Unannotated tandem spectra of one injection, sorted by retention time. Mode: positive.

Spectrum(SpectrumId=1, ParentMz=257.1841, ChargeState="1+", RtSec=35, masses=[61.974, 80.947, 82.944, 115.996, 121.055, 123.026, 133.100, 136.037, 138.907, 140.036, 140.903, 145.101, 171.117, 173.095, 183.116, 187.111, 197.095, 197.132, 201.090, 201.127, 211.111, 211.148, 215.105, 215.142, 229.085, 229.123, 229.159, 239.069, 239.107, 239.143, 239.178, 257.184], heights=[1, 18, 6, 1, 1, 1, 1, 1, 2, 1, 2, 1, 1, 1, 1, 1, 1, 1, 1, 2, 1, 1, 1, 1, 1, 2, 1, 1, 1, 3, 1, 100])

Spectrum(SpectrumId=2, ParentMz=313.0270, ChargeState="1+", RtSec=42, masses=[163.027, 181.037, 207.053, 231.054, 233.069, 251.079, 274.095, 313.025], heights=[3, 2, 9, 3, 55, 59, 2, 100])

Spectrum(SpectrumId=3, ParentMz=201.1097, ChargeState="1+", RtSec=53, masses=[139.072, 144.022, 171.098, 201.109], heights=[100, 3, 2, 12])

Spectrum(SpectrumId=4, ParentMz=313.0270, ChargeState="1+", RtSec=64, masses=[163.027, 181.038, 207.054, 231.054, 233.069, 251.080, 313.026], heights=[3, 2, 8, 3, 58, 45, 100])

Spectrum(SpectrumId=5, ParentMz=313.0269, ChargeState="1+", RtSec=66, masses=[163.027, 181.038, 207.054, 231.054, 233.069, 251.080, 274.096, 313.026], heights=[2, 2, 7, 3, 57, 46, 1, 100])

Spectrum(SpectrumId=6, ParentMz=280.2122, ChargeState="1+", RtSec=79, masses=[128.106, 136.060, 146.081, 146.117, 160.132, 186.149, 204.159, 262.067, 262.104, 262.201, 280.213], heights=[2, 1, 1, 1, 1, 1, 33, 1, 1, 13, 100])

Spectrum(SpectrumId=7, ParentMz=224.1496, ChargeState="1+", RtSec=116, masses=[81.033, 84.081, 110.060, 121.065, 134.060, 148.039, 150.091, 160.112, 161.060, 164.070, 164.082, 164.106, 165.054, 166.123, 168.066, 178.050, 178.086, 178.098, 178.121, 180.011, 180.100, 182.081, 182.093, 188.108, 192.064, 192.102, 196.061, 196.095, 196.109, 196.133, 206.043, 206.080, 206.102, 206.116, 206.155, 207.111], heights=[3, 3, 4, 5, 4, 7, 7, 5, 4, 15, 6, 8, 100, 5, 3, 6, 16, 4, 12, 4, 8, 4, 4, 4, 9, 8, 6, 16, 7, 3, 11, 45, 28, 30, 4, 7])

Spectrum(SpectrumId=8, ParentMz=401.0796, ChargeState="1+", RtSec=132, masses=[233.069, 277.095, 321.121, 322.125, 401.078], heights=[2, 6, 93, 11, 100])

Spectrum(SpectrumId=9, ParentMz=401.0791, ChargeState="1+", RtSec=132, masses=[233.069, 277.095, 321.121, 322.124, 401.078], heights=[2, 6, 91, 10, 100])

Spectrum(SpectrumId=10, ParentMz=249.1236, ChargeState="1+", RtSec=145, masses=[64.999, 65.986, 75.048, 86.874, 86.995, 98.980, 107.993, 123.073, 169.939, 218.028, 221.216, 249.120], heights=[2, 2, 2, 2, 2, 2, 2, 2, 2, 2, 2, 100])

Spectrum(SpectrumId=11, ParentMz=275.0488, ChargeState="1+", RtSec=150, masses=[275.048, 275.104, 275.144, 275.234], heights=[100, 4, 12, 3])

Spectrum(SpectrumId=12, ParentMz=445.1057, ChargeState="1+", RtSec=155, masses=[277.095, 321.121, 365.147, 366.151, 445.104], heights=[2, 3, 61, 9, 100])

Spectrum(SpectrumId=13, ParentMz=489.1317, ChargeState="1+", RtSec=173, masses=[233.069, 277.095, 321.121, 365.147, 409.173, 410.176, 489.129], heights=[1, 2, 1, 2, 36, 5, 100])

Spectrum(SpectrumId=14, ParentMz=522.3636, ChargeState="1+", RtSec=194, masses=[135.116, 136.120, 152.143, 153.146], heights=[19, 4, 100, 22])

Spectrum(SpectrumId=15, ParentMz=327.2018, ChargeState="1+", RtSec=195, masses=[89.059, 133.086], heights=[75, 100])

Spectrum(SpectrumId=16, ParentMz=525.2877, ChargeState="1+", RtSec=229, masses=[525.286], heights=[100])

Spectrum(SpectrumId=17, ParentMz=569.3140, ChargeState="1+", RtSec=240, masses=[569.312], heights=[100])

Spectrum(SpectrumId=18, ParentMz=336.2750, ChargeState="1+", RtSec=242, masses=[86.096, 87.099, 144.138, 204.124, 336.274], heights=[100, 6, 7, 3, 96])

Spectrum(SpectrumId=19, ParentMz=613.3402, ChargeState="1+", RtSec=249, masses=[613.338], heights=[100])

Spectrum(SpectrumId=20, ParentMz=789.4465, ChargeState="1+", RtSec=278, masses=[789.442, 789.565, 789.622], heights=[100, 4, 4])

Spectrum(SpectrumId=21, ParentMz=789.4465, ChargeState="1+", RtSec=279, masses=[421.209, 789.442], heights=[2, 100])

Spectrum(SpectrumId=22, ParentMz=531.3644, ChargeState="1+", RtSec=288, masses=[87.043, 113.059, 131.069, 146.096, 174.115, 176.130, 235.159, 248.151, 250.166, 261.160, 263.175, 264.178, 276.183, 277.190, 279.206, 326.220, 327.228, 337.211, 338.214, 339.225, 351.227, 352.235, 353.239, 355.258, 356.262, 379.257, 429.295, 455.310, 456.314, 531.362], heights=[3, 1, 1, 2, 1, 1, 2, 2, 4, 1, 14, 2, 2, 1, 2, 1, 1, 18, 2, 1, 1, 42, 7, 19, 2, 1, 2, 14, 2, 100])

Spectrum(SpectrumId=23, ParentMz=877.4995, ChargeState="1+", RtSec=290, masses=[877.494, 877.706], heights=[100, 3])

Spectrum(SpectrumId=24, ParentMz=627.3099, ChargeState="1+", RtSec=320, masses=[626.304, 627.307], heights=[24, 100])

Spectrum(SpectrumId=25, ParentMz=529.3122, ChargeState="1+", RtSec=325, masses=[142.122, 160.133, 161.136, 295.117, 396.200, 397.204, 529.307], heights=[5, 100, 3, 24, 51, 4, 2])

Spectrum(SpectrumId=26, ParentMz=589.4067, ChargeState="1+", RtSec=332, masses=[146.097, 174.114, 205.133, 219.149, 250.169, 263.175, 277.190, 279.171, 293.190, 294.193, 306.193, 307.202, 308.209, 321.216, 334.226, 335.232, 337.212, 352.235, 353.240, 355.258, 366.252, 379.258, 395.252, 396.260, 410.276, 411.283, 453.294, 454.301, 455.310, 456.313, 468.316, 469.329, 471.341, 513.352, 571.391, 589.404], heights=[1, 2, 4, 2, 1, 5, 2, 3, 1, 9, 1, 1, 3, 7, 1, 1, 6, 17, 2, 5, 1, 1, 5, 1, 13, 2, 1, 1, 19, 1, 3, 2, 1, 6, 3, 100])

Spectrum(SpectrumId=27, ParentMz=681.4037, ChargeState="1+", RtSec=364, masses=[371.647, 599.877, 681.401], heights=[10, 11, 100])

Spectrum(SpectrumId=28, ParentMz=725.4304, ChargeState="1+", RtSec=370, masses=[52.958, 61.950, 101.099, 130.087, 205.791, 206.997, 248.136, 291.730, 315.349, 494.816, 558.882, 574.476, 659.992, 725.426], heights=[2, 2, 2, 2, 2, 2, 2, 2, 2, 2, 2, 2, 2, 100])

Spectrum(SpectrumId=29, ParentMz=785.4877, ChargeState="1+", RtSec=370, masses=[785.484, 785.607, 785.663], heights=[100, 4, 4])

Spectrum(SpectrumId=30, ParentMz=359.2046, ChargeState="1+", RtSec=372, masses=[99.044, 359.202], heights=[1, 100])

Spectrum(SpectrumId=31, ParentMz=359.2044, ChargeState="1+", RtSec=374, masses=[99.044, 359.202], heights=[1, 100])

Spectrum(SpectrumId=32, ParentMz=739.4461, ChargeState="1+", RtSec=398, masses=[739.443, 739.556, 739.607], heights=[100, 4, 3])

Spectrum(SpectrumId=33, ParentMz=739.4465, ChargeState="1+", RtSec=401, masses=[525.105, 739.442], heights=[3, 100])

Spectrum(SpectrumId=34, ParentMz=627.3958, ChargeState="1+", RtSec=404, masses=[55.982, 89.882, 126.091, 130.120, 150.090, 150.928, 159.092, 175.030, 189.774, 193.822, 195.869, 220.073, 231.823, 250.750, 275.177, 283.717, 299.093, 315.168, 397.808, 436.467, 470.218, 502.253, 512.424, 556.479], heights=[15, 17, 18, 18, 18, 18, 36, 19, 20, 19, 18, 19, 17, 20, 51, 18, 21, 100, 31, 18, 19, 37, 18, 19])

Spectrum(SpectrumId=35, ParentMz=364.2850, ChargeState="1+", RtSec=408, masses=[251.769, 364.284], heights=[63, 100])

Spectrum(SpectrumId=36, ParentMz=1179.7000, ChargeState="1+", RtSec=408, masses=[154.963, 285.899, 346.837, 475.248, 493.260, 494.262, 533.290, 534.298, 535.294, 551.301, 552.305, 553.310, 591.333, 592.335, 593.334, 607.680, 609.343, 610.346, 610.591, 611.349, 649.372, 650.377, 651.371, 656.027, 667.384, 668.388, 669.394, 670.384, 707.402, 708.415, 725.418, 726.421, 798.691, 1048.503, 1177.688, 1179.694], heights=[2, 2, 2, 3, 10, 7, 11, 9, 4, 37, 26, 8, 20, 17, 6, 2, 40, 32, 2, 15, 12, 15, 5, 2, 19, 23, 9, 3, 4, 2, 4, 5, 2, 2, 35, 100])

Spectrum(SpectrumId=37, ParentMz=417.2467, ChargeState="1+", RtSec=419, masses=[207.101], heights=[100])

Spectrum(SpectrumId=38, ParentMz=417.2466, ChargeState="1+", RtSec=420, masses=[417.207, 417.251], heights=[38, 100])

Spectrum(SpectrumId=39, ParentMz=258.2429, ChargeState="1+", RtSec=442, masses=[240.268, 258.242], heights=[1, 100])

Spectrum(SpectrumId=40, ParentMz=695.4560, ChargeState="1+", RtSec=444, masses=[695.452], heights=[100])

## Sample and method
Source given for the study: environmental samples
Mass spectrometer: LTQ Orbitrap Elite
Study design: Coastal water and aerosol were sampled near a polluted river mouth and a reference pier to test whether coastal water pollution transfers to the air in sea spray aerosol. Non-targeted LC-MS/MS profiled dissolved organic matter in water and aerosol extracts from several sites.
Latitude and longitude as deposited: 32.55 N, 117.08 W
Extract: PPL solid-phase extraction
Setting: river water (Tijuana River)
Method: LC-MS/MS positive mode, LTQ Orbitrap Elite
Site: Tijuana River
Material: seawater or river water
Data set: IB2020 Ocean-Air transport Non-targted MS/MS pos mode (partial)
